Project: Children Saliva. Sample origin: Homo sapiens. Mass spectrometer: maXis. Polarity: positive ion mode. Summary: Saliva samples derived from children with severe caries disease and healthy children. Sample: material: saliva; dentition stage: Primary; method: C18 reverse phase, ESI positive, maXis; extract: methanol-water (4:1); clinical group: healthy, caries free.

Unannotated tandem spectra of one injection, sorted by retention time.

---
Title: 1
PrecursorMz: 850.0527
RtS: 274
x: [809.020, 808.008, 793.196, 718.968, 676.979, 543.964, 481.944, 405.920, 332.700, 319.937, 276.965, 240.123, 229.153, 228.137]
intensity: [15, 100, 23, 15, 13, 17, 18, 16, 14, 16, 21, 19, 20, 16]

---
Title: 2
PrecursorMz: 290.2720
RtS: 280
x: [275.112, 242.249, 226.847, 209.941, 146.083, 136.993, 122.080, 121.013]
intensity: [67, 60, 56, 46, 100, 91, 74, 75]

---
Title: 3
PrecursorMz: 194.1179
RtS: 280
x: [159.113, 131.947]
intensity: [96, 100]

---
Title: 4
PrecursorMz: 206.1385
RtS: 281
x: [188.112, 182.987, 148.081, 130.072, 102.055]
intensity: [90, 90, 73, 100, 92]

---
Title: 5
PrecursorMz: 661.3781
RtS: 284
x: [630.483, 629.343, 597.332, 549.019, 539.026, 315.172, 283.156, 240.127, 239.124, 228.120, 207.203, 177.084, 163.078, 157.064]
intensity: [34, 63, 42, 29, 31, 33, 70, 38, 100, 34, 30, 46, 43, 36]

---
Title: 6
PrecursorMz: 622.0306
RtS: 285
x: [622.027, 572.680, 545.769, 503.960, 458.009, 455.992, 353.959, 334.959, 309.930, 265.946, 245.932, 205.025, 167.938, 152.005]
intensity: [100, 6, 6, 6, 8, 15, 11, 7, 8, 6, 6, 7, 6, 6]

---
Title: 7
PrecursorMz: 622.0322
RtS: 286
x: [622.030, 539.999, 477.996, 404.147, 393.970, 359.193, 352.942, 343.173, 291.938, 290.014, 289.940, 210.006, 187.947, 186.963]
intensity: [100, 8, 8, 4, 4, 4, 6, 4, 5, 5, 5, 4, 6, 5]

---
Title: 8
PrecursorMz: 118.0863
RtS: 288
x: [118.087, 90.901]
intensity: [100, 21]

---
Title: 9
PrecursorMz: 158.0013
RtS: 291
x: [158.002, 153.005, 148.023, 134.053, 124.998, 116.974, 106.992]
intensity: [28, 18, 13, 15, 15, 33, 100]

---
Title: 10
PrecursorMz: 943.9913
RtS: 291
x: [943.994, 882.447, 849.111, 743.150, 677.236, 550.078, 458.846, 442.849, 341.928, 337.112, 334.000, 267.192, 246.910, 140.070]
intensity: [100, 15, 16, 26, 16, 21, 17, 18, 26, 23, 18, 14, 23, 19]

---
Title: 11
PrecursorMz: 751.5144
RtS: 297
x: [733.393, 687.364, 526.100, 502.863, 476.017, 449.190, 400.864, 398.231, 377.253, 376.258, 302.188, 248.110, 209.121, 177.092]
intensity: [11, 6, 7, 6, 6, 7, 6, 15, 31, 100, 11, 7, 8, 7]

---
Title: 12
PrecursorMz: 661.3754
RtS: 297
x: [316.178, 315.176, 301.161, 284.152, 283.150, 253.141, 239.127, 208.100, 207.097, 177.087]
intensity: [14, 97, 5, 14, 100, 5, 4, 10, 59, 49]

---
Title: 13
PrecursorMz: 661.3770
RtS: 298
x: [630.339, 629.355, 316.179, 315.176, 301.159, 284.151, 283.149, 208.101, 207.098, 178.089, 177.087]
intensity: [5, 4, 16, 100, 6, 14, 88, 6, 63, 4, 41]

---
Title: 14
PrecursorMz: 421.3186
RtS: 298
x: [421.317, 378.262, 377.259, 376.258, 302.186, 292.199, 260.154, 209.124]
intensity: [57, 7, 12, 100, 7, 6, 4, 6]

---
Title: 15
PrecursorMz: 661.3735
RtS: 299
x: [627.318, 330.406, 316.181, 316.136, 315.178, 301.162, 284.148, 283.150, 253.143, 208.100, 207.100, 195.096, 178.106, 177.087]
intensity: [7, 6, 25, 6, 100, 10, 20, 87, 7, 5, 40, 5, 5, 27]

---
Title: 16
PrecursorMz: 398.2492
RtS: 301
x: [382.208, 376.210, 375.082, 350.814, 325.044, 323.978, 288.969, 284.990, 256.939, 225.149, 217.159, 143.042, 137.059]
intensity: [53, 68, 100, 52, 38, 81, 12, 60, 55, 59, 80, 20, 73]

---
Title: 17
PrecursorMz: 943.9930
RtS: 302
x: [943.992, 876.650, 869.091, 868.681, 849.946, 733.435, 732.973, 568.911, 543.634, 501.770, 440.845, 437.183, 338.954, 256.112]
intensity: [100, 24, 19, 21, 26, 30, 21, 25, 23, 19, 23, 30, 28, 25]

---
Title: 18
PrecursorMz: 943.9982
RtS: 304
x: [874.971, 830.044, 799.939, 693.968, 644.365, 534.003, 493.967, 477.985, 457.876, 383.892, 208.929, 208.096, 163.072, 80.946]
intensity: [55, 49, 48, 60, 56, 58, 57, 51, 60, 68, 57, 67, 100, 52]

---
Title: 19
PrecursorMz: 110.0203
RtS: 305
x: [110.022, 102.010, 99.012, 87.008]
intensity: [100, 50, 56, 46]

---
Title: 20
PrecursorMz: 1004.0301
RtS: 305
x: [957.228, 945.003, 943.993, 684.268, 664.119, 639.919, 512.987, 435.117, 426.006, 386.219, 383.727, 373.141, 313.053, 267.203]
intensity: [13, 13, 100, 17, 13, 19, 15, 15, 17, 12, 13, 13, 18, 14]

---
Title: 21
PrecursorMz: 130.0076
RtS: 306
x: [130.005, 113.060]
intensity: [100, 22]

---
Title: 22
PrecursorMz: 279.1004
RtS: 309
x: [279.098, 239.167, 221.882, 219.057, 135.078]
intensity: [100, 4, 3, 5, 6]

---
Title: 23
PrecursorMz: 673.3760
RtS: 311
x: [673.376, 437.192, 377.212, 360.208, 359.205, 329.185, 284.151, 283.150, 253.157, 253.135, 208.099, 207.099, 178.093, 177.087]
intensity: [43, 9, 29, 19, 89, 7, 21, 86, 9, 12, 14, 97, 15, 100]

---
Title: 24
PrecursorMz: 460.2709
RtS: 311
x: [460.266, 416.222, 415.204, 401.222, 397.192, 303.129, 301.161, 296.127, 165.086, 163.074, 135.082, 133.062, 119.083, 111.040]
intensity: [59, 15, 90, 16, 13, 17, 13, 14, 17, 21, 16, 14, 100, 19]

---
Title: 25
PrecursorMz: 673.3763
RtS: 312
x: [673.373, 545.188, 418.259, 399.040, 377.204, 360.213, 359.203, 359.163, 347.867, 301.164, 283.153, 208.109, 207.097, 177.088]
intensity: [15, 8, 8, 8, 8, 12, 33, 10, 7, 16, 60, 9, 100, 57]

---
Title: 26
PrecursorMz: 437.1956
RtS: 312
x: [435.285, 431.111, 413.210, 412.708, 385.878, 308.797, 307.193, 301.904, 298.088, 295.189, 258.060, 233.148, 227.207, 191.125]
intensity: [60, 49, 63, 61, 92, 70, 64, 64, 62, 66, 100, 81, 43, 97]

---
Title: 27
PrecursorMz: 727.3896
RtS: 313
x: [719.172, 685.110, 666.030, 632.810, 626.308, 463.817, 446.089, 442.776, 435.949, 435.136, 377.905, 337.160, 316.169, 178.109]
intensity: [56, 73, 100, 87, 71, 60, 73, 79, 65, 78, 75, 82, 56, 95]

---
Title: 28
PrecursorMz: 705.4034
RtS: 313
x: [677.907, 674.383, 674.075, 673.371, 555.027, 360.202, 359.202, 284.153, 283.149, 244.003, 209.107, 207.099, 178.089, 177.088]
intensity: [13, 34, 14, 86, 15, 36, 90, 49, 99, 16, 15, 56, 38, 100]

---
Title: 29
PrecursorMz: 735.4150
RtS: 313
x: [704.382, 703.384, 673.370, 551.281, 550.143, 377.233, 359.203, 330.199, 329.193, 283.152, 253.150, 208.101, 207.098, 177.089]
intensity: [15, 39, 31, 9, 9, 9, 84, 15, 62, 55, 10, 15, 100, 44]

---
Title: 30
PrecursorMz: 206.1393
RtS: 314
x: [206.136, 190.100, 184.962, 163.976, 152.110]
intensity: [100, 15, 3, 21, 15]
